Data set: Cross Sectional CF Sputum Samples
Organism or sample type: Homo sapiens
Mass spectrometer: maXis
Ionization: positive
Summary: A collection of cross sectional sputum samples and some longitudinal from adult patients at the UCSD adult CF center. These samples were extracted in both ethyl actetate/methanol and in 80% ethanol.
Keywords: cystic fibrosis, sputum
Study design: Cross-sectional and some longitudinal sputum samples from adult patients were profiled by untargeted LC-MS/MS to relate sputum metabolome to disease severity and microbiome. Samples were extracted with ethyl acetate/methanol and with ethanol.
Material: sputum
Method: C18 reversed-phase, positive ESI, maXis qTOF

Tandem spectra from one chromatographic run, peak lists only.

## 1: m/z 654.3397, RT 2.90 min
m/z 116.067(27.8), 215.131(25.3), 244.128(66.1), 349.179(26.1), 366.176(45.6), 367.181(33.6), 394.167(100.0), 409.232(31.9), 458.250(37.5), 463.237(37.5), 492.228(27.8), 504.280(24.2), 623.344(29.4), 654.348(47.8).

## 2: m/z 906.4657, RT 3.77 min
m/z 103.053(15.4), 219.078(12.9), 230.110(12.5), 374.138(12.0), 398.183(12.9), 486.234(12.0), 495.213(12.9), 513.274(11.6), 538.311(12.3), 889.006(13.4), 889.457(14.9), 892.883(18.4), 901.879(12.7), 906.467(100.0).

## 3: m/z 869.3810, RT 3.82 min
m/z 487.246(22.6), 520.029(18.1), 840.836(18.1), 854.420(19.0), 861.143(23.6), 861.392(31.2), 862.373(22.1), 865.402(27.1), 865.632(20.0), 866.151(19.3), 866.742(20.7), 866.900(38.8), 867.878(19.3), 869.392(100.0).

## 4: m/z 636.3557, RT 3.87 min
m/z 86.097(38.3), 132.100(39.6), 136.075(31.6), 185.165(79.2), 201.122(32.6), 213.159(92.0), 229.116(55.4), 230.119(32.0), 243.131(39.1), 245.075(30.4), 247.106(37.2), 295.164(32.0), 342.201(35.4), 358.159(100.0).

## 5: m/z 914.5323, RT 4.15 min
m/z 283.175(10.6), 352.205(14.5), 365.223(14.8), 385.242(10.6), 482.297(20.9), 530.295(100.0), 531.299(50.5), 631.342(32.9), 632.347(19.3), 633.355(10.3), 658.314(11.2), 749.455(13.8), 750.451(13.4), 914.535(40.2).

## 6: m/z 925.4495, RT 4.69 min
m/z 129.103(5.3), 254.153(4.6), 255.114(5.1), 342.193(5.0), 433.197(5.3), 563.279(4.8), 572.315(6.3), 627.304(6.1), 630.340(4.6), 760.382(6.1), 922.008(100.0), 923.010(33.7), 923.716(4.8), 925.449(5.0).

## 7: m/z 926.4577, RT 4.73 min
m/z 86.098(7.9), 202.113(6.6), 229.146(12.6), 256.138(6.4), 319.940(7.1), 426.156(7.5), 587.314(7.1), 762.784(8.8), 781.087(6.9), 840.744(6.5), 847.368(6.9), 922.013(100.0), 923.013(45.4), 924.012(9.1).

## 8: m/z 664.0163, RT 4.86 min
m/z 110.068(11.3), 128.869(11.3), 156.077(25.5), 172.117(13.3), 175.084(14.7), 217.136(100.0), 245.131(29.8), 319.135(12.9), 326.168(11.4), 346.173(12.6), 480.757(15.7), 533.239(13.3), 534.250(17.9), 646.324(15.2).

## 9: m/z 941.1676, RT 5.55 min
m/z 120.050(55.8), 135.008(100.0), 171.116(56.7), 228.136(64.4), 295.168(51.9), 321.179(55.8), 334.086(58.6), 433.195(54.8), 448.259(79.8), 451.828(55.8), 708.857(59.6), 763.026(53.9), 806.922(57.7), 937.958(56.7).

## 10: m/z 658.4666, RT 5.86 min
m/z 130.027(10.9), 136.072(10.7), 182.088(12.8), 204.096(12.1), 225.012(10.5), 233.791(11.3), 244.263(100.0), 245.267(15.6), 288.347(10.2), 339.038(11.3), 355.238(9.9), 437.194(14.7), 454.163(11.0), 583.337(11.5).

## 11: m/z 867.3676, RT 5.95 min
m/z 125.034(9.3), 156.045(8.9), 186.018(8.2), 274.863(8.6), 280.085(7.8), 300.165(8.2), 332.082(8.6), 343.164(8.1), 437.193(19.1), 439.993(8.3), 453.166(100.0), 454.171(37.7), 455.165(14.5), 687.947(8.3).

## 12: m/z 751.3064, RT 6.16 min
m/z 136.082(9.1), 203.104(19.7), 311.260(10.2), 322.346(22.4), 337.102(52.5), 338.110(17.7), 339.376(24.8), 356.025(10.2), 361.262(10.4), 397.296(9.6), 437.192(100.0), 438.200(30.8), 439.198(11.2), 500.350(9.8).

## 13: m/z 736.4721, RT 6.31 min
m/z 260.194(4.2), 310.324(4.8), 322.274(7.9), 323.283(5.5), 324.232(4.0), 378.198(4.0), 437.192(100.0), 438.195(45.8), 438.248(8.1), 439.197(11.6), 637.136(4.2).

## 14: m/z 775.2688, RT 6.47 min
m/z 184.071(44.9), 201.128(12.3), 238.134(12.0), 274.294(11.8), 337.269(13.0), 337.959(12.3), 361.064(100.0), 363.068(18.4), 364.310(14.9), 365.145(13.0), 437.195(44.9), 438.191(14.5), 524.268(12.2), 542.327(21.6).

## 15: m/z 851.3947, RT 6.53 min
m/z 104.105(8.7), 183.123(5.9), 184.070(6.9), 299.257(5.9), 366.810(5.4), 437.191(100.0), 438.196(42.8), 439.204(6.6), 483.239(11.0), 520.336(7.6), 524.257(7.6), 542.318(18.3), 607.252(5.5), 807.977(5.7).

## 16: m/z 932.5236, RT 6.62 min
m/z 86.094(5.8), 184.068(5.0), 339.279(5.2), 459.244(22.2), 460.250(9.8), 461.255(4.9), 496.331(6.3), 518.320(100.0), 518.441(4.5), 519.323(40.5), 520.332(8.6).

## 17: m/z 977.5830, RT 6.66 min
m/z 282.282(13.4), 313.268(36.6), 339.291(26.2), 348.113(11.5), 429.152(11.7), 436.282(37.9), 454.292(100.0), 455.295(41.1), 496.323(12.5), 504.322(11.5), 518.318(24.2), 526.283(13.5), 550.364(14.5), 921.426(12.7).

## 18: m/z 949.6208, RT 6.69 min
m/z 104.108(8.4), 184.073(10.6), 496.337(100.0), 497.343(18.4), 498.345(5.3), 518.313(15.4), 519.325(7.3).

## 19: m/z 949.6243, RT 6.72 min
m/z 104.106(11.4), 105.110(7.1), 184.071(11.3), 251.116(6.8), 459.246(15.0), 496.336(100.0), 497.343(50.9), 498.341(14.6), 518.318(10.0), 519.326(11.3), 520.319(9.7), 534.287(10.4), 546.310(6.7), 548.226(6.5).

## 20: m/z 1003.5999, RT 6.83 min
m/z 104.106(11.2), 184.073(25.1), 339.289(21.0), 340.289(6.8), 462.297(19.9), 480.308(95.4), 481.309(31.4), 482.309(9.4), 482.358(37.1), 483.362(14.6), 522.354(100.0), 523.362(27.9), 524.358(6.5), 570.344(6.1).

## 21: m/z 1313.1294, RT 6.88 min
m/z 438.381(100.0), 439.384(22.2), 440.385(11.2), 482.453(6.4), 504.441(5.1), 522.454(6.2), 523.450(4.4), 544.447(8.8), 545.439(4.9), 546.433(6.1), 875.753(7.9), 876.760(4.9), 877.784(6.0).

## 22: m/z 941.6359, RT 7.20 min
m/z 104.107(12.4), 121.098(13.1), 198.055(12.7), 435.161(11.5), 446.292(13.1), 452.310(34.3), 453.323(14.0), 490.324(100.0), 491.330(21.2), 504.310(11.3), 504.394(11.3), 535.288(11.7), 556.378(13.8), 557.359(15.9).

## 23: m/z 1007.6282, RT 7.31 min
m/z 184.072(16.8), 341.304(51.6), 342.310(10.5), 421.268(11.0), 464.312(26.0), 465.316(10.8), 482.324(100.0), 483.329(30.8), 484.330(12.3), 524.369(25.6), 525.369(13.4), 526.290(38.1), 527.292(9.4), 532.368(12.9).

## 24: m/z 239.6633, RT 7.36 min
m/z 106.064(32.1), 140.098(24.9), 143.074(32.1), 150.076(30.6), 151.091(34.4), 157.090(24.9), 162.085(23.8), 165.099(26.0), 168.082(24.9), 174.080(25.3), 182.091(26.4), 196.109(43.4), 204.115(100.0), 218.135(71.7).

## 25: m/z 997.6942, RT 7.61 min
m/z 104.107(23.2), 425.295(5.3), 471.280(8.3), 508.375(41.4), 509.378(12.2), 510.390(100.0), 511.395(23.5), 512.378(5.9), 514.314(5.1), 516.343(8.2), 530.355(21.0), 532.373(93.6), 533.373(26.4), 534.387(9.0).

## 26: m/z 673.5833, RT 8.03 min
m/z 184.073(23.4), 213.120(8.5), 228.169(10.2), 244.868(8.4), 283.693(7.9), 304.718(8.8), 304.868(7.9), 313.269(8.1), 347.185(8.1), 348.287(100.0), 349.288(33.1), 413.262(8.5), 441.237(8.7), 635.305(9.7).

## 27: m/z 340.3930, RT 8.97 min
m/z 92.060(5.0), 115.131(4.6), 130.065(4.0), 132.047(5.7), 156.055(4.3), 169.037(4.5), 186.062(7.8), 189.168(4.2), 213.085(4.2), 234.737(4.1), 240.104(5.4), 268.266(4.4), 297.156(5.2), 340.392(100.0).

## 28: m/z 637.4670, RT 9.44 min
m/z 89.061(22.6), 111.078(18.6), 133.087(57.8), 177.112(100.0), 188.101(34.3), 199.130(19.5), 221.137(17.4), 242.179(14.9), 254.140(15.9), 265.158(22.0), 314.252(16.1), 557.186(16.1), 631.909(15.5), 635.141(15.5).

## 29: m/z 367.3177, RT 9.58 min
m/z 99.991(30.7), 103.037(40.0), 123.117(34.0), 145.099(28.7), 149.892(34.0), 164.157(42.7), 173.017(30.0), 177.086(28.0), 266.238(51.3), 312.313(29.3), 314.128(33.3), 324.314(35.3), 345.267(27.3), 367.317(100.0).

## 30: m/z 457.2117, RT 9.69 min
m/z 117.093(9.7), 123.037(8.5), 135.110(7.2), 142.065(18.2), 146.059(12.6), 147.007(7.4), 165.052(7.7), 170.072(7.9), 216.868(7.8), 219.089(7.7), 229.067(8.1), 246.101(100.0), 246.134(10.9), 247.107(29.7).

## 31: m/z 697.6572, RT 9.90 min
m/z 91.052(8.7), 93.072(9.8), 146.102(8.1), 261.919(9.5), 266.254(8.8), 300.327(8.7), 337.266(14.3), 339.283(8.1), 360.140(8.4), 360.323(100.0), 361.326(16.8), 391.287(8.6), 420.862(8.4), 444.249(8.1).

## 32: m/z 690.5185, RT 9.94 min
m/z 89.069(16.8), 175.128(16.3), 184.073(47.6), 185.075(15.7), 186.108(15.7), 201.867(17.4), 226.945(16.8), 255.107(16.5), 264.266(17.1), 363.119(19.0), 470.300(16.8), 535.188(18.8), 574.344(17.9), 690.523(100.0).

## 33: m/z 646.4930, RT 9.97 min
m/z 139.100(18.2), 176.058(19.9), 191.129(19.6), 224.133(21.4), 228.157(20.8), 252.252(18.2), 264.267(89.8), 264.311(19.1), 265.268(28.2), 282.278(19.4), 385.247(19.4), 557.510(19.4), 600.599(20.8), 646.490(100.0).

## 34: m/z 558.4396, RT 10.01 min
m/z 134.999(5.5), 226.954(5.9), 235.823(6.4), 337.097(5.9), 353.176(6.0), 361.019(7.3), 364.666(9.6), 417.070(5.8), 424.393(5.6), 440.094(5.6), 500.389(6.4), 539.307(5.8), 555.244(5.6), 558.441(100.0).

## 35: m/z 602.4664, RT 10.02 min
m/z 109.063(10.7), 113.096(13.2), 133.086(11.7), 162.133(13.2), 173.153(11.8), 241.217(11.8), 266.163(10.7), 370.333(11.3), 428.873(10.4), 432.233(10.9), 456.249(10.9), 600.428(20.7), 600.602(11.3), 602.464(100.0).

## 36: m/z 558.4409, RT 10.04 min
m/z 118.976(12.0), 178.913(13.1), 181.079(11.8), 184.897(11.8), 264.958(14.0), 266.906(12.9), 285.175(13.1), 351.333(12.2), 352.799(13.6), 363.157(15.4), 419.163(12.2), 484.097(14.5), 519.421(12.2), 558.443(100.0).

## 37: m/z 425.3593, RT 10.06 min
m/z 90.976(11.0), 122.034(11.1), 129.065(8.3), 152.994(8.6), 155.012(8.6), 163.013(8.3), 165.088(12.4), 168.136(9.2), 170.119(10.8), 180.985(10.7), 216.111(8.0), 226.957(7.8), 279.059(9.4), 425.361(100.0).

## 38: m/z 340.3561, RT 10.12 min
m/z 79.053(16.1), 88.074(12.2), 123.083(12.2), 135.006(13.5), 184.884(13.1), 185.103(13.5), 186.051(15.4), 239.094(13.1), 255.107(12.8), 296.153(12.4), 296.334(12.2), 320.189(14.7), 321.285(12.4), 340.360(100.0).

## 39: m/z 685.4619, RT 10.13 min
m/z 109.102(15.1), 119.087(12.9), 133.082(13.1), 155.106(19.5), 173.127(13.1), 297.272(13.6), 405.215(18.6), 406.219(14.4), 418.260(12.9), 439.781(14.9), 447.237(14.0), 492.368(15.1), 513.354(33.3), 685.463(100.0).

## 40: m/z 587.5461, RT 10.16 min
m/z 86.096(12.4), 104.109(13.5), 134.063(10.7), 155.031(10.9), 181.039(11.4), 184.073(32.3), 199.170(11.7), 235.097(11.1), 240.095(29.9), 264.269(11.7), 442.298(10.4), 527.339(10.9), 584.475(13.3), 587.550(100.0).

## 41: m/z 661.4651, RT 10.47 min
m/z 95.091(11.5), 115.069(11.5), 151.004(13.5), 184.070(16.2), 195.098(14.3), 384.265(12.5), 405.219(23.3), 406.226(14.2), 467.370(25.5), 468.368(11.5), 489.355(29.2), 490.358(14.3), 590.432(11.3), 661.464(100.0).

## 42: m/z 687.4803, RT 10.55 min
m/z 111.120(14.7), 159.968(15.2), 184.074(15.2), 196.871(17.9), 240.085(16.1), 282.295(13.6), 405.227(23.3), 406.412(17.4), 515.364(30.3), 516.369(19.0), 544.411(13.6), 549.516(13.8), 685.443(22.4), 687.476(100.0).

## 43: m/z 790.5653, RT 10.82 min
m/z 86.094(10.9), 131.069(11.6), 146.984(19.2), 162.992(11.9), 184.073(100.0), 216.923(22.6), 225.256(10.7), 233.032(11.9), 420.882(14.3), 487.229(10.9), 722.562(17.9), 731.510(18.2), 732.501(10.7), 733.504(12.7).

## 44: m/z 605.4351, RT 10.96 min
m/z 124.089(29.2), 195.099(94.2), 239.137(34.5), 282.318(28.7), 302.812(30.9), 323.133(33.6), 327.210(50.7), 349.192(82.5), 411.337(29.6), 417.142(31.4), 461.319(44.4), 517.383(37.7), 602.459(35.0), 605.436(100.0).

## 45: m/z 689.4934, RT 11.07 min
m/z 124.087(13.4), 134.015(22.5), 143.090(17.0), 184.074(17.6), 199.131(12.9), 216.921(24.1), 220.092(13.4), 254.825(11.4), 283.182(11.4), 495.421(12.3), 517.394(19.9), 517.485(12.9), 629.527(11.6), 689.496(100.0).

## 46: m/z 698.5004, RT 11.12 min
m/z 113.145(14.2), 119.083(100.0), 120.088(31.0), 123.114(14.8), 176.065(14.6), 190.019(17.0), 200.857(13.8), 264.271(42.2), 265.277(13.2), 312.296(14.0), 339.289(28.4), 520.514(14.8), 547.392(13.2), 681.478(22.1).

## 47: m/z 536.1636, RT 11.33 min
m/z 149.044(23.3), 167.056(30.0), 223.063(14.1), 262.252(98.2), 282.279(20.2), 299.060(100.0), 299.304(23.1), 300.060(41.5), 301.054(18.1), 359.028(15.7), 415.031(36.5), 416.037(26.9), 503.105(19.4), 518.491(19.4).

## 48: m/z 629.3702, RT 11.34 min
m/z 99.080(5.9), 158.967(5.5), 176.066(5.2), 198.859(5.4), 215.150(5.4), 216.923(10.8), 244.849(5.4), 255.056(5.9), 266.857(5.5), 313.269(5.3), 326.167(6.0), 497.290(8.9), 558.485(12.6), 629.372(100.0).

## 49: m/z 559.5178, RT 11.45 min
m/z 90.973(14.9), 115.076(18.7), 158.967(28.3), 172.012(16.2), 178.970(14.9), 216.923(29.1), 218.926(16.0), 233.974(15.2), 242.841(14.7), 264.264(27.9), 292.259(16.0), 337.978(16.2), 557.503(21.3), 559.519(100.0).

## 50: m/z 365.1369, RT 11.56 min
m/z 90.978(83.3), 134.999(54.8), 149.026(54.8), 154.085(67.9), 158.963(86.9), 162.052(77.4), 163.005(67.9), 177.067(100.0), 183.026(69.0), 186.132(83.3), 195.965(57.1), 218.100(83.3), 225.047(64.3), 265.110(71.4).

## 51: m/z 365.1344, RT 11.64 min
m/z 90.976(100.0), 102.093(59.5), 151.013(75.7), 158.963(77.1), 161.011(85.2), 161.154(62.2), 210.048(82.4), 227.961(93.3), 235.093(63.5), 237.091(64.8), 241.034(75.7), 313.870(66.2), 348.216(70.3), 363.152(64.8).

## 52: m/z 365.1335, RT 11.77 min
m/z 107.057(100.0), 147.116(59.7), 158.962(72.7), 162.998(68.8), 195.991(58.4), 220.101(79.2), 249.111(74.0), 259.089(54.5), 263.956(63.6), 277.139(62.4), 282.179(52.0), 283.112(68.8), 362.230(80.5), 363.256(55.9).

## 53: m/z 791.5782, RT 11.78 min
m/z 146.978(11.4), 158.967(11.6), 184.073(100.0), 185.075(16.0), 226.948(12.4), 290.867(20.2), 341.323(11.6), 379.231(12.6), 461.219(15.8), 504.427(11.6), 607.400(12.2), 609.503(11.6), 731.501(25.2), 732.498(14.8).

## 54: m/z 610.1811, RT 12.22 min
m/z 132.988(20.3), 218.919(29.6), 239.095(53.2), 241.105(31.2), 267.017(18.2), 270.986(18.4), 279.786(18.4), 299.064(31.4), 300.063(30.1), 300.102(26.5), 355.071(100.0), 356.068(38.2), 373.075(28.3), 415.029(19.7).

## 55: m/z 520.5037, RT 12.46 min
m/z 90.974(40.4), 147.016(44.7), 158.961(93.2), 189.018(47.2), 202.146(46.0), 202.896(43.5), 210.241(39.1), 218.978(44.7), 226.953(43.5), 259.040(39.7), 264.269(100.0), 286.004(37.3), 348.172(39.1), 439.155(42.2).

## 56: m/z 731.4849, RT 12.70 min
m/z 132.965(19.6), 184.074(51.1), 209.119(15.5), 216.921(13.9), 226.952(18.7), 227.002(17.3), 233.033(14.4), 258.011(13.5), 339.291(14.2), 350.964(13.9), 600.495(15.5), 686.432(100.0), 687.435(42.5), 688.440(22.6).

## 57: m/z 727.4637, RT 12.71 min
m/z 158.962(4.8), 359.129(4.1), 495.269(5.9), 608.394(6.5), 685.433(100.0), 685.566(6.0), 686.437(50.8), 687.440(10.5).

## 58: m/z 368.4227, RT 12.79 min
m/z 87.977(11.9), 90.986(11.7), 104.008(10.8), 134.019(10.1), 176.064(9.5), 213.100(9.1), 227.997(10.1), 242.296(11.2), 255.130(11.5), 259.156(11.3), 271.172(10.4), 324.335(9.3), 336.408(10.8), 368.422(100.0).

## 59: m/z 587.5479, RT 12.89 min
m/z 90.973(16.6), 135.005(15.8), 211.041(14.5), 216.932(16.4), 233.021(16.1), 244.939(14.5), 256.914(16.1), 271.050(14.8), 283.281(16.4), 288.934(16.6), 331.275(16.6), 336.268(16.4), 518.746(15.0), 587.544(100.0).

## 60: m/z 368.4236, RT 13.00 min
m/z 85.103(6.8), 90.974(6.8), 107.966(8.8), 139.076(9.4), 184.884(6.4), 208.898(7.4), 233.026(6.4), 237.150(10.0), 254.140(6.8), 324.320(12.4), 324.898(7.2), 325.318(8.8), 349.223(8.8), 368.425(100.0).

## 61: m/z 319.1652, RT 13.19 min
m/z 71.932(8.0), 97.055(7.9), 154.062(8.4), 162.014(9.3), 173.093(8.7), 198.092(8.5), 212.104(13.6), 213.112(44.3), 215.092(12.9), 237.113(21.9), 238.117(13.7), 279.141(12.2), 302.142(11.9), 319.164(100.0).

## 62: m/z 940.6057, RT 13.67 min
m/z 172.957(74.4), 576.634(69.5), 643.136(63.4), 653.645(64.6), 665.807(62.2), 702.851(63.4), 735.513(64.6), 744.724(70.8), 748.586(100.0), 753.663(65.9), 784.752(87.8), 813.071(61.0), 861.506(67.1), 905.500(58.5).
